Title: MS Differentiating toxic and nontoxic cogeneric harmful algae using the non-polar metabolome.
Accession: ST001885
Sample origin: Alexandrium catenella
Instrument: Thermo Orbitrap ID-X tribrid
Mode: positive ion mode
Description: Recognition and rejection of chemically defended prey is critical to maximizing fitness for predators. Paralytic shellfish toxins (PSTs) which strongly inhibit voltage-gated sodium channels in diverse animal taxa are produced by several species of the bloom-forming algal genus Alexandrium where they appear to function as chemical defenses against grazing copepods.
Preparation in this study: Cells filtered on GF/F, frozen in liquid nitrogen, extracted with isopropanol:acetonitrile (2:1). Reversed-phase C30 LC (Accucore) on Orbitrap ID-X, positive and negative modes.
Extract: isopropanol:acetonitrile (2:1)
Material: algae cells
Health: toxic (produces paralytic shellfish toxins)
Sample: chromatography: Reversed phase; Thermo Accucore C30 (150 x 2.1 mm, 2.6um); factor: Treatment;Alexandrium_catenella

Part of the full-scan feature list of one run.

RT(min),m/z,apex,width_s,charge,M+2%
6.85,955.700,5.2e5,3,-,-
6.85,944.791,5.2e5,3,1,-
6.85,1084.854,4.7e5,3,1,-
6.86,1176.901,4.0e6,4,1,29
6.86,1026.776,3.7e6,7,1,21
6.86,954.754,2.7e6,3,1,-
6.86,860.698,1.4e6,4,1,-
6.86,796.703,1.3e6,3,-,-
6.86,930.777,1.2e6,4,1,-
6.86,896.677,1.1e6,3,1,-
6.86,913.711,9.3e5,3,-,-
6.86,1104.880,7.7e5,3,-,-
6.86,904.760,6.4e5,5,1,-
6.86,1031.731,6.0e5,3,1,-
6.86,770.687,5.3e5,3,-,-
6.87,1122.785,4.7e6,3,1,29
6.87,910.750,1.5e6,4,-,-
6.87,1196.834,1.1e6,2,1,-
6.87,828.672,1.0e6,4,1,-
6.87,990.754,9.7e5,4,1,-
6.87,890.687,7.7e5,6,1,-
6.87,839.717,6.8e5,2,-,-
6.87,902.687,6.2e5,2,-,-
6.87,960.766,6.0e5,6,-,-
6.87,1214.975,5.6e5,3,1,-
6.88,1852.353,1.8e6,3,1,-
6.88,870.661,1.2e6,7,-,-
6.88,838.713,7.8e5,4,-,-
6.88,1613.101,5.7e5,3,-,-
6.89,859.657,2.1e6,2,-,-
6.89,922.692,1.3e6,4,1,21
6.89,946.692,1.2e6,3,1,-
6.89,1754.258,1.2e6,3,1,84
6.89,1147.821,1.2e6,3,-,-
6.89,816.672,8.2e5,4,-,-
6.89,1052.791,5.3e5,4,-,-
6.89,815.619,5.2e5,3,-,-
6.89,948.729,5.0e5,5,-,-
6.89,1178.865,4.7e5,3,1,-
6.89,1040.828,4.3e5,3,-,-
6.89,977.743,3.9e5,3,-,-
6.90,1749.303,4.2e6,3,1,84
6.90,888.708,3.4e6,3,1,21
6.90,995.774,3.0e6,7,1,-
6.90,826.714,2.4e6,3,1,19
6.90,1002.767,2.3e6,5,1,-
6.90,876.729,2.3e6,4,1,18
6.90,842.687,2.2e6,3,1,-
6.90,874.692,1.5e6,4,1,-
6.90,173.448,1.3e6,5,-,-
6.90,873.672,1.3e6,3,1,-
6.90,850.713,1.3e6,3,1,-
6.90,541.425,1.0e6,4,-,-
6.90,1371.032,1.0e6,4,1,-
6.90,926.782,7.7e5,3,-,-
6.90,961.768,5.9e5,3,1,-
6.90,830.688,5.1e5,4,-,-
6.90,1705.162,5.0e5,2,-,-
6.91,984.765,4.5e6,5,1,25
6.91,928.739,2.8e6,3,1,22
6.91,1652.212,2.6e6,3,1,64
6.91,890.745,1.7e6,3,1,-
6.91,820.646,1.6e6,4,1,-
6.91,1065.852,1.5e6,8,-,-
6.91,942.754,1.4e6,3,1,-
6.91,1673.272,8.0e5,3,1,-
6.91,868.703,7.1e5,3,-,-
6.91,1096.802,6.8e5,4,1,-
6.91,953.763,6.3e5,4,-,-
6.91,913.769,5.7e5,3,-,-
6.91,852.729,5.1e5,4,-,-
6.91,928.797,4.9e5,3,-,-
6.91,864.729,4.9e5,5,-,-
6.91,929.758,4.3e5,12,-,-
6.91,905.588,4.2e5,4,1,-
6.91,861.637,4.1e5,3,-,-
6.92,1166.865,2.7e6,3,1,31
6.92,978.812,2.0e6,3,1,24
6.92,932.734,1.6e6,5,1,-
6.92,1172.906,1.5e6,3,1,38
6.92,960.822,1.2e6,3,-,-
6.92,863.616,9.9e5,3,1,-
6.92,770.630,8.2e5,3,-,-
6.92,853.574,7.9e5,4,1,-
6.92,831.670,7.2e5,3,-,-
6.92,913.689,7.0e5,4,-,-
6.92,886.750,6.9e5,4,-,-
6.92,1413.079,6.8e5,3,-,-
6.92,992.829,6.5e5,3,1,-
6.92,1183.892,6.5e5,3,1,-
6.92,808.646,6.4e5,4,1,-
6.92,928.687,6.2e5,3,1,-
6.92,974.838,5.2e5,2,-,-
6.92,954.718,9.5e5,3,1,-
6.92,989.721,5.8e5,7,1,-
6.92,361.222,4.6e5,12,-,-
6.92,1701.299,4.0e5,6,-,-
6.93,900.729,4.3e6,7,-,-
6.93,1010.781,1.7e6,8,1,38
6.93,860.663,1.3e6,6,-,-
